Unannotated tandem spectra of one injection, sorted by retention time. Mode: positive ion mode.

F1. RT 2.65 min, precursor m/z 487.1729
peakList <- data.frame(mzs = c(301.080, 209.083, 302.084, 210.085, 303.079),
  intensities = c(999, 329, 148, 56, 42))

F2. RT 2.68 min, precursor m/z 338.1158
peakList <- data.frame(mzs = c(338.116, 105.035, 197.016, 131.003, 233.078),
  intensities = c(999, 856, 392, 255, 235))

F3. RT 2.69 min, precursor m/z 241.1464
peakList <- data.frame(mzs = c(126.057, 105.035, 241.147, 111.034, 127.059, 217.079, 95.052, 109.066, 119.087, 123.082, 128.037, 121.104),
  intensities = c(999, 285, 149, 125, 97, 76, 59, 53, 50, 49, 45, 43))

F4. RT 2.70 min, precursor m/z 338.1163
peakList <- data.frame(mzs = c(338.115, 215.026, 149.019, 105.036, 197.018),
  intensities = c(999, 513, 375, 345, 164))

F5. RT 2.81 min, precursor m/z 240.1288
peakList <- data.frame(mzs = c(126.058, 240.129, 111.033, 105.037, 127.060),
  intensities = c(999, 293, 138, 103, 45))

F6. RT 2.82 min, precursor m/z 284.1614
peakList <- data.frame(mzs = c(265.148, 167.074, 284.163, 107.052, 135.082, 266.152, 195.107, 163.080, 105.035, 282.147, 172.065, 125.059, 215.025, 215.063, 149.014, 117.074, 233.076, 79.057),
  intensities = c(999, 789, 523, 232, 172, 127, 125, 106, 106, 92, 82, 72, 72, 71, 66, 64, 64, 62))

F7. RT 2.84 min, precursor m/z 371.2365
peakList <- data.frame(mzs = c(89.062, 133.089, 177.115, 369.197, 87.046, 90.062),
  intensities = c(999, 600, 138, 74, 63, 49))

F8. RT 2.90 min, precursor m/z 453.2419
peakList <- data.frame(mzs = c(453.241, 435.231, 451.228, 239.130, 225.114, 436.233, 251.133, 149.063, 259.091, 277.100, 105.036, 283.154, 226.114, 281.134, 285.063, 231.058, 251.087),
  intensities = c(999, 532, 193, 164, 139, 80, 58, 49, 40, 39, 31, 29, 29, 27, 27, 26, 26))

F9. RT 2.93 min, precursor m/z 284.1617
peakList <- data.frame(mzs = c(265.148, 284.164, 266.151, 282.141, 167.069, 196.138, 105.035, 202.115, 125.061, 145.102, 187.117, 205.131, 160.995, 161.096, 197.017, 105.072, 207.105, 131.006),
  intensities = c(999, 373, 311, 143, 114, 109, 104, 101, 100, 98, 95, 95, 93, 93, 93, 87, 78, 77))

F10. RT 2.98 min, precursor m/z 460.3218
peakList <- data.frame(mzs = c(305.098, 249.071, 133.089, 231.060, 247.090, 287.087, 89.062, 177.117, 415.267, 229.081, 460.327, 213.048, 458.203, 440.193, 221.142, 250.076, 239.132, 371.236),
  intensities = c(999, 677, 645, 627, 450, 432, 402, 374, 337, 222, 151, 149, 137, 124, 118, 95, 81, 75))

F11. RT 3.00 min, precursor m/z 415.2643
peakList <- data.frame(mzs = c(89.061, 133.089, 239.131, 202.116, 177.117, 249.071, 145.051, 231.059, 413.221, 233.087, 240.135, 123.120, 241.081, 259.097, 149.065, 207.101, 197.086, 90.065),
  intensities = c(999, 699, 576, 320, 216, 142, 140, 120, 115, 104, 104, 86, 76, 68, 63, 61, 59, 56))

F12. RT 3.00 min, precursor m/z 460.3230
peakList <- data.frame(mzs = c(305.098, 249.071, 231.059, 287.088, 133.089, 213.050, 306.102, 89.061, 271.124, 247.092, 251.096, 415.264, 177.116, 233.087, 250.075, 232.065, 127.040, 181.053),
  intensities = c(999, 599, 364, 336, 206, 160, 114, 113, 88, 83, 83, 80, 71, 60, 55, 46, 44, 40))

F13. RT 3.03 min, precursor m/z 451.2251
peakList <- data.frame(mzs = c(451.226, 393.220, 394.219, 239.130, 156.015, 265.146, 233.084, 166.048, 132.990, 231.062, 277.112, 207.100, 167.075, 153.050, 139.036, 225.117, 281.144, 147.048),
  intensities = c(999, 238, 42, 39, 34, 32, 31, 26, 25, 22, 21, 18, 16, 16, 15, 15, 14, 14))

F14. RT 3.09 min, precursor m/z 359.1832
peakList <- data.frame(mzs = c(235.091, 217.081, 163.079, 105.035, 233.076, 199.070, 215.063, 181.057, 236.093, 218.086, 207.107, 137.063, 189.095, 151.080, 161.065, 164.086, 195.085, 234.079),
  intensities = c(999, 927, 585, 395, 330, 276, 149, 133, 109, 90, 83, 80, 73, 71, 63, 61, 57, 55))

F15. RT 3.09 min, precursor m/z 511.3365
peakList <- data.frame(mzs = c(267.163, 268.168, 265.148, 235.092, 217.080, 281.142, 233.078),
  intensities = c(999, 151, 118, 112, 55, 45, 45))

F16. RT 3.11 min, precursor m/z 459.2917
peakList <- data.frame(mzs = c(89.062, 133.089, 177.118, 134.093, 87.046, 90.064, 249.119),
  intensities = c(999, 994, 135, 83, 74, 56, 48))

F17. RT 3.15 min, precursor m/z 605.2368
peakList <- data.frame(mzs = c(605.236, 365.145, 249.117, 291.128, 337.115, 167.074, 250.124, 590.217, 445.191, 366.151, 265.148, 181.053, 293.145, 321.143, 495.168, 320.112, 405.202, 163.078),
  intensities = c(999, 210, 135, 125, 98, 80, 67, 39, 36, 34, 34, 33, 31, 24, 24, 24, 23, 22))

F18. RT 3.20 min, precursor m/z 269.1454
peakList <- data.frame(mzs = c(267.164, 251.087, 207.058, 163.032, 123.084, 249.121, 145.021, 189.048, 233.075, 95.087, 183.081, 129.057, 181.043, 139.054, 131.086, 159.085, 161.070, 173.100),
  intensities = c(999, 477, 395, 390, 258, 240, 213, 211, 194, 163, 161, 148, 145, 144, 140, 135, 133, 132))

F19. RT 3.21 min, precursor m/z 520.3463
peakList <- data.frame(mzs = c(133.089, 89.062, 177.117, 503.319, 134.092, 221.144, 337.113, 265.148, 219.108, 291.132, 87.045),
  intensities = c(999, 647, 315, 147, 75, 61, 59, 49, 46, 46, 42))

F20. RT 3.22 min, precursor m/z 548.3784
peakList <- data.frame(mzs = c(337.113, 133.089, 307.159, 338.118, 323.155, 177.117, 233.085, 89.062, 548.374, 503.320, 291.128, 265.148, 265.111, 305.145, 181.051, 307.124, 365.146, 309.136),
  intensities = c(999, 284, 209, 200, 190, 152, 152, 151, 130, 116, 95, 72, 65, 64, 53, 51, 51, 50))

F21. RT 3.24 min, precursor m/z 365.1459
peakList <- data.frame(mzs = c(167.075, 365.149, 247.094, 245.086, 149.063, 349.161, 229.081, 137.065, 163.081, 105.037, 363.185, 177.057, 179.085, 285.074, 271.104),
  intensities = c(999, 918, 166, 107, 101, 98, 92, 86, 80, 78, 76, 74, 72, 70, 66))

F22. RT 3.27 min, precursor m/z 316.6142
peakList <- data.frame(mzs = c(149.064, 105.036, 150.067, 249.121, 167.075),
  intensities = c(999, 358, 103, 53, 41))

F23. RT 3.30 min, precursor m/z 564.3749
peakList <- data.frame(mzs = c(133.089, 89.062, 177.118, 547.347, 337.114, 134.093, 221.145, 307.162, 564.377, 249.121, 548.352, 87.046, 323.157, 365.145, 131.073, 178.120),
  intensities = c(999, 643, 440, 193, 177, 84, 74, 58, 56, 55, 50, 47, 44, 43, 42, 41))

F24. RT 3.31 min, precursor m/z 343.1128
peakList <- data.frame(mzs = c(181.055, 163.081, 105.036, 140.050, 182.058, 153.059, 155.074, 341.202, 164.082, 171.070),
  intensities = c(999, 393, 372, 107, 90, 80, 60, 60, 42, 40))

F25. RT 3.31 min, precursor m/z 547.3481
peakList <- data.frame(mzs = c(89.062, 337.114, 133.090, 177.117, 338.114, 285.138, 307.160, 319.115, 249.121, 287.127, 267.165, 545.217, 233.085, 87.046, 181.055, 265.148, 283.159, 134.094),
  intensities = c(999, 853, 844, 264, 210, 192, 169, 151, 122, 117, 114, 112, 97, 88, 80, 78, 70, 68))

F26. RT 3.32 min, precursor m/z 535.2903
peakList <- data.frame(mzs = c(211.176, 193.164, 135.121, 175.153, 109.104, 212.179, 137.099, 267.163, 194.168, 151.152, 119.089, 133.105, 149.137, 136.124, 123.084, 151.116),
  intensities = c(999, 535, 406, 240, 201, 135, 118, 100, 90, 84, 77, 74, 60, 56, 49, 45))

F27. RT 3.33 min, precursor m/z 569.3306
peakList <- data.frame(mzs = c(569.330, 249.119, 267.164, 323.156, 329.137, 307.160, 325.173, 268.168, 287.125, 181.055, 250.123, 301.144, 337.115, 219.107, 283.130, 324.162, 409.212, 167.075),
  intensities = c(999, 104, 104, 66, 46, 32, 25, 22, 21, 20, 16, 16, 15, 12, 12, 12, 10, 10))

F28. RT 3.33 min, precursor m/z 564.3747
peakList <- data.frame(mzs = c(267.164, 323.155, 133.089, 321.139, 337.116, 319.111, 301.141, 89.062, 249.117, 177.118, 287.123, 268.168, 307.159, 261.050, 103.043, 320.118, 321.108, 365.153),
  intensities = c(999, 380, 372, 360, 344, 336, 331, 274, 209, 186, 171, 137, 116, 104, 101, 91, 83, 83))

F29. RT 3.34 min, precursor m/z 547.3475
peakList <- data.frame(mzs = c(267.165, 337.114, 319.115, 307.160, 263.087, 301.105, 305.143, 545.276, 301.143, 338.119, 133.090, 287.120, 320.116, 151.043, 307.125, 268.169, 207.070, 245.078),
  intensities = c(999, 708, 567, 519, 277, 246, 173, 160, 149, 144, 135, 133, 115, 99, 87, 81, 70, 69))

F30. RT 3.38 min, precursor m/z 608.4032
peakList <- data.frame(mzs = c(267.165, 133.090, 89.062, 177.118, 591.376, 268.168, 365.147, 608.403, 592.382, 134.093, 221.145, 87.046, 367.182, 131.074, 175.102),
  intensities = c(999, 779, 424, 358, 176, 125, 109, 80, 67, 62, 59, 55, 49, 48, 40))

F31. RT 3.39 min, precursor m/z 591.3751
peakList <- data.frame(mzs = c(133.089, 89.061, 267.163, 177.118, 346.128, 351.190, 301.140, 275.095, 90.066, 134.092, 347.158, 365.145, 87.047, 337.114, 349.177, 247.093, 345.131, 181.055),
  intensities = c(999, 783, 419, 321, 153, 134, 111, 99, 82, 77, 75, 72, 67, 66, 65, 63, 63, 59))

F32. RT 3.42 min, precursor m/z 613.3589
peakList <- data.frame(mzs = c(613.359, 267.165, 351.188, 268.168, 319.115, 353.202, 285.139, 349.171, 369.234, 367.185, 367.218, 351.154, 263.086, 301.106, 181.057, 611.346, 352.194, 297.139),
  intensities = c(999, 404, 187, 166, 147, 120, 120, 100, 99, 91, 81, 67, 59, 54, 54, 49, 49, 41))

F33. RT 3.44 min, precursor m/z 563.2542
peakList <- data.frame(mzs = c(319.116, 301.105, 263.088, 320.119, 247.101, 245.077, 267.165, 337.115, 302.108, 321.137, 563.254, 227.067),
  intensities = c(999, 373, 230, 159, 152, 144, 131, 83, 60, 58, 58, 49))

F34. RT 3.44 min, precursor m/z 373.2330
peakList <- data.frame(mzs = c(133.105, 137.100, 191.149, 149.137, 135.084, 138.104, 149.064, 173.138, 107.088, 134.109, 121.104, 109.068, 135.119, 109.105, 209.159, 192.152, 193.162),
  intensities = c(999, 930, 304, 281, 280, 113, 110, 96, 96, 95, 86, 70, 65, 57, 53, 43, 42))

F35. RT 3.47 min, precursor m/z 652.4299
peakList <- data.frame(mzs = c(337.114, 133.089, 89.062, 338.118, 177.118, 307.161, 635.399, 652.430),
  intensities = c(999, 326, 200, 192, 133, 94, 71, 45))

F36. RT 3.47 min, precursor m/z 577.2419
peakList <- data.frame(mzs = c(577.242, 337.113, 267.164, 307.160, 265.149, 365.148, 167.076, 291.130, 263.133, 261.117, 338.117, 445.197, 168.081, 479.170, 337.172, 181.056, 149.065, 562.217),
  intensities = c(999, 201, 119, 107, 70, 57, 40, 39, 37, 32, 31, 23, 15, 15, 15, 15, 13, 12))

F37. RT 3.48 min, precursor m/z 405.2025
peakList <- data.frame(mzs = c(167.075, 193.091, 168.078, 161.064, 163.079, 181.055, 147.048),
  intensities = c(999, 118, 111, 98, 69, 49, 41))

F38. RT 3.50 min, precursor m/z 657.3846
peakList <- data.frame(mzs = c(657.385, 469.225, 181.055, 471.238, 341.167, 470.229, 472.246, 467.202, 341.200, 182.059, 415.172, 151.044, 469.172, 319.124, 342.209, 263.090, 319.155, 379.178),
  intensities = c(999, 323, 195, 173, 78, 73, 47, 42, 40, 38, 33, 32, 31, 31, 28, 27, 27, 27))

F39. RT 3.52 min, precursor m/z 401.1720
peakList <- data.frame(mzs = c(211.100, 383.176, 212.103, 167.075, 217.092, 229.097, 247.107, 315.097, 355.180, 337.169, 399.200, 249.100),
  intensities = c(999, 134, 111, 102, 80, 77, 76, 61, 51, 45, 45, 43))

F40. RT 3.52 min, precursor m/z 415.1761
peakList <- data.frame(mzs = c(263.088, 245.077, 227.067, 264.092, 246.080, 415.177, 281.099, 209.055, 205.092, 173.064, 217.091),
  intensities = c(999, 856, 276, 81, 79, 70, 66, 62, 57, 51, 43))

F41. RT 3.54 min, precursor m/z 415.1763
peakList <- data.frame(mzs = c(263.088, 245.077, 227.066, 246.080, 264.091, 415.176, 281.099, 209.055),
  intensities = c(999, 900, 301, 97, 92, 70, 65, 52))

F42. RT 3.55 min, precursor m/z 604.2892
peakList <- data.frame(mzs = c(415.176, 263.088, 245.077, 416.180, 227.066, 264.092, 281.098, 433.188, 417.183),
  intensities = c(999, 683, 295, 204, 78, 63, 62, 62, 48))

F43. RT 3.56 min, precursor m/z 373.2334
peakList <- data.frame(mzs = c(135.121, 193.165, 109.104, 211.176, 175.153, 137.100, 151.153, 133.105, 151.116, 119.089, 123.084, 149.137, 95.088, 123.120, 107.088, 121.105, 165.170, 109.067),
  intensities = c(999, 761, 745, 642, 462, 333, 322, 197, 163, 158, 138, 133, 132, 107, 105, 99, 97, 89))

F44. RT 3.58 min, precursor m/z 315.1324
peakList <- data.frame(mzs = c(149.064, 105.036, 107.052, 150.068, 133.068),
  intensities = c(999, 368, 155, 85, 45))

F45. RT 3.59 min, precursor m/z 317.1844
peakList <- data.frame(mzs = c(107.052, 149.064, 133.069, 105.037, 147.085, 187.117, 145.069, 108.056, 161.101),
  intensities = c(999, 291, 244, 134, 113, 74, 65, 60, 45))

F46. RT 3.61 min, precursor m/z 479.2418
peakList <- data.frame(mzs = c(107.052, 187.118, 133.069, 281.162, 147.085, 108.056, 149.064, 161.101, 173.065, 145.069, 188.121, 121.068),
  intensities = c(999, 290, 271, 168, 142, 80, 69, 69, 54, 53, 46, 41))

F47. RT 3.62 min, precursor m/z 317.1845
peakList <- data.frame(mzs = c(107.052, 149.064, 133.068, 105.037, 147.085, 145.069, 187.118, 108.055, 161.101),
  intensities = c(999, 361, 245, 140, 108, 79, 70, 67, 43))

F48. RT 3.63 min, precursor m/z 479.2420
peakList <- data.frame(mzs = c(107.052, 187.117, 133.068, 147.085, 281.162, 108.055, 161.101, 149.064, 145.069, 173.065, 121.068, 188.121),
  intensities = c(999, 310, 265, 157, 145, 80, 74, 65, 59, 53, 49, 47))

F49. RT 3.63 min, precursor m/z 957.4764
peakList <- data.frame(mzs = c(281.162, 107.052, 187.117, 299.173, 317.185, 282.165, 133.069, 147.084, 161.101, 300.176, 188.122, 318.189, 108.055),
  intensities = c(999, 777, 395, 370, 231, 230, 142, 89, 80, 58, 51, 51, 50))

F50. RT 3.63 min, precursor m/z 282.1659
peakList <- data.frame(mzs = c(107.052, 133.069, 147.083, 187.117, 161.102, 145.068, 105.072, 98.978, 134.072, 121.068, 225.050, 108.055, 105.047, 116.991, 207.041, 159.002),
  intensities = c(999, 486, 224, 116, 111, 106, 90, 80, 79, 74, 72, 72, 52, 52, 48, 41))

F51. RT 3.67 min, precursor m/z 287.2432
peakList <- data.frame(mzs = c(184.176, 127.116, 185.180),
  intensities = c(999, 194, 103))

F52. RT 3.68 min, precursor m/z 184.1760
peakList <- data.frame(mzs = c(184.176, 127.115, 109.105, 72.083, 128.118, 81.075, 95.052),
  intensities = c(999, 408, 141, 92, 40, 18, 17))

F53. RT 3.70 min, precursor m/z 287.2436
peakList <- data.frame(mzs = c(184.176, 127.116, 185.180),
  intensities = c(999, 217, 105))

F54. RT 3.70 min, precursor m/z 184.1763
peakList <- data.frame(mzs = c(184.176, 127.116, 109.105, 105.039, 72.086, 125.064, 97.068, 128.118),
  intensities = c(999, 407, 167, 44, 36, 28, 23, 22))

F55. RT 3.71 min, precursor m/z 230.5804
peakList <- data.frame(mzs = c(105.037, 215.030, 197.019, 149.065, 179.008, 184.176, 160.997, 95.052, 127.117, 106.041, 77.041, 150.068, 163.034, 216.035, 185.179, 198.022, 181.044),
  intensities = c(999, 827, 553, 517, 336, 331, 149, 129, 92, 89, 75, 74, 69, 68, 48, 46, 44))

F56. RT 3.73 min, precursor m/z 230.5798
peakList <- data.frame(mzs = c(105.037, 215.030, 197.019, 149.065, 179.008, 160.997, 184.176, 95.052, 106.041, 77.041, 216.034, 163.033, 150.069, 127.116, 198.022, 145.022, 181.044, 119.005),
  intensities = c(999, 874, 598, 410, 363, 151, 136, 126, 97, 86, 77, 71, 61, 55, 44, 43, 42, 41))

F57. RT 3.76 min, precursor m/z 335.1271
peakList <- data.frame(mzs = c(105.037, 230.078, 215.029, 285.074, 149.064, 267.064, 197.019, 150.068, 163.033, 179.009, 207.061, 160.998, 181.044, 145.023, 225.071, 106.040, 286.075, 233.042),
  intensities = c(999, 681, 624, 457, 359, 334, 322, 197, 160, 155, 145, 129, 125, 104, 97, 94, 57, 53))

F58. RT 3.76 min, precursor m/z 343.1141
peakList <- data.frame(mzs = c(105.037, 163.081, 181.055, 164.084, 106.040, 149.099, 127.079, 123.084, 197.019),
  intensities = c(999, 761, 224, 114, 74, 47, 47, 44, 44))

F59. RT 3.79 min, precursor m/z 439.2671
peakList <- data.frame(mzs = c(233.086, 437.265, 231.106, 89.063, 301.105, 133.090, 283.037, 299.208, 177.118, 234.091, 105.036, 436.259),
  intensities = c(999, 269, 139, 129, 75, 74, 60, 60, 52, 51, 49, 42))

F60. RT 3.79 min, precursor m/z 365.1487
peakList <- data.frame(mzs = c(349.211, 365.151, 251.133, 105.036, 363.189, 215.026, 350.210, 135.086, 163.080, 285.072, 309.178, 229.082, 125.098, 347.200, 109.068, 243.105, 161.097, 307.163),
  intensities = c(999, 898, 346, 262, 257, 165, 157, 148, 126, 123, 122, 121, 114, 109, 104, 97, 92, 89))

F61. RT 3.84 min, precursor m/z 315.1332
peakList <- data.frame(mzs = c(149.064, 105.037, 156.082, 150.068, 108.047, 158.013),
  intensities = c(999, 335, 123, 85, 44, 40))

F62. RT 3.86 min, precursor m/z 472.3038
peakList <- data.frame(mzs = c(89.063, 133.090, 265.149, 124.085, 73.031, 102.071, 261.121, 177.118, 233.086, 87.047, 263.132, 80.058, 469.284, 285.076, 263.099, 470.295, 469.220, 355.272),
  intensities = c(999, 796, 224, 223, 220, 216, 193, 178, 174, 167, 144, 142, 138, 137, 133, 125, 94, 88))

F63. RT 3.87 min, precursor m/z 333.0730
peakList <- data.frame(mzs = c(149.064, 105.036, 150.069, 333.074, 215.029, 197.020),
  intensities = c(999, 263, 120, 57, 56, 48))

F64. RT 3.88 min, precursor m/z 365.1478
peakList <- data.frame(mzs = c(365.151, 251.135, 349.210, 215.030, 197.019, 293.146, 105.038, 363.190, 347.188, 285.075, 233.124, 135.086, 179.006, 167.076, 363.221, 149.066, 165.096, 267.059),
  intensities = c(999, 642, 593, 432, 371, 237, 236, 227, 209, 200, 163, 161, 159, 138, 133, 124, 123, 121))

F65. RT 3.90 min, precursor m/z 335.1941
peakList <- data.frame(mzs = c(335.194, 149.065, 150.069, 105.036, 215.030, 181.056, 197.018, 333.176, 285.074, 179.008, 107.089, 135.084, 169.093, 160.997, 151.076, 93.073, 135.121, 105.072),
  intensities = c(999, 235, 167, 136, 109, 88, 68, 49, 37, 37, 22, 19, 19, 18, 17, 17, 17, 17))

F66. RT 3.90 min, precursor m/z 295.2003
peakList <- data.frame(mzs = c(215.030, 197.018, 149.137, 123.083, 105.037, 179.009, 95.088, 119.089, 107.089, 99.046, 135.120, 147.123, 153.097, 133.104, 131.089, 93.070, 160.997, 276.205),
  intensities = c(999, 721, 358, 319, 308, 278, 257, 244, 210, 205, 199, 198, 191, 185, 182, 181, 179, 177))

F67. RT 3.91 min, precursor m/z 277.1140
peakList <- data.frame(mzs = c(277.114, 105.037, 107.052, 119.089, 135.083, 215.032, 175.031, 147.123, 147.085, 149.101, 133.067, 81.073, 98.980, 107.089, 133.105, 135.122, 275.128, 121.071),
  intensities = c(999, 93, 93, 69, 67, 59, 59, 55, 50, 49, 45, 43, 41, 39, 35, 35, 33, 32))

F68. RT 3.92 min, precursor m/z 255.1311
peakList <- data.frame(mzs = c(149.065, 105.037, 121.033, 141.095, 150.069, 95.052, 151.081, 106.040),
  intensities = c(999, 676, 130, 79, 68, 60, 56, 51))

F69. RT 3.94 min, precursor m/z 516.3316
peakList <- data.frame(mzs = c(305.147, 133.090, 211.177, 89.062, 193.166, 109.104, 135.122, 175.154, 127.042, 124.085, 137.101, 177.120, 145.055, 73.032, 102.070, 212.178, 103.041, 87.047),
  intensities = c(999, 976, 930, 864, 737, 557, 555, 492, 483, 397, 285, 282, 276, 233, 197, 187, 183, 159))

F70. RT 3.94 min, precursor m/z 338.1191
peakList <- data.frame(mzs = c(105.038, 338.116, 215.138, 197.018, 215.031, 336.197, 335.192, 285.070, 135.085, 151.080, 149.100, 149.066, 107.051, 109.068, 145.107, 125.103, 119.090, 178.071),
  intensities = c(999, 864, 854, 801, 788, 782, 507, 488, 476, 467, 435, 407, 359, 356, 350, 343, 334, 322))

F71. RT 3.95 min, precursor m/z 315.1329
peakList <- data.frame(mzs = c(149.065, 105.037, 107.052, 133.068, 150.067),
  intensities = c(999, 357, 312, 92, 73))

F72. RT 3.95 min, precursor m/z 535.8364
peakList <- data.frame(mzs = c(133.090, 89.063, 177.118, 144.080, 166.096, 181.055, 307.160, 323.160, 233.084, 533.311, 325.137, 347.182, 337.114, 309.178, 295.161, 188.110, 438.286, 281.183),
  intensities = c(999, 598, 549, 348, 329, 225, 206, 202, 197, 188, 180, 173, 149, 134, 133, 130, 127, 125))

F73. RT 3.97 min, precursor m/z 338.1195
peakList <- data.frame(mzs = c(105.036, 338.120, 336.194, 215.031, 335.199, 119.089, 259.095, 215.134, 125.100, 107.089, 201.025, 149.065, 163.123, 137.066, 149.100, 191.110, 215.063, 159.082),
  intensities = c(999, 905, 799, 790, 569, 475, 472, 394, 387, 369, 333, 327, 324, 306, 300, 294, 294, 285))

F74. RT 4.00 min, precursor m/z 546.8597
peakList <- data.frame(mzs = c(337.116, 338.118, 233.086, 133.089, 89.063, 335.192, 177.118),
  intensities = c(999, 217, 185, 86, 74, 60, 46))

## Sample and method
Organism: Homo sapiens
MS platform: maXis
Preparation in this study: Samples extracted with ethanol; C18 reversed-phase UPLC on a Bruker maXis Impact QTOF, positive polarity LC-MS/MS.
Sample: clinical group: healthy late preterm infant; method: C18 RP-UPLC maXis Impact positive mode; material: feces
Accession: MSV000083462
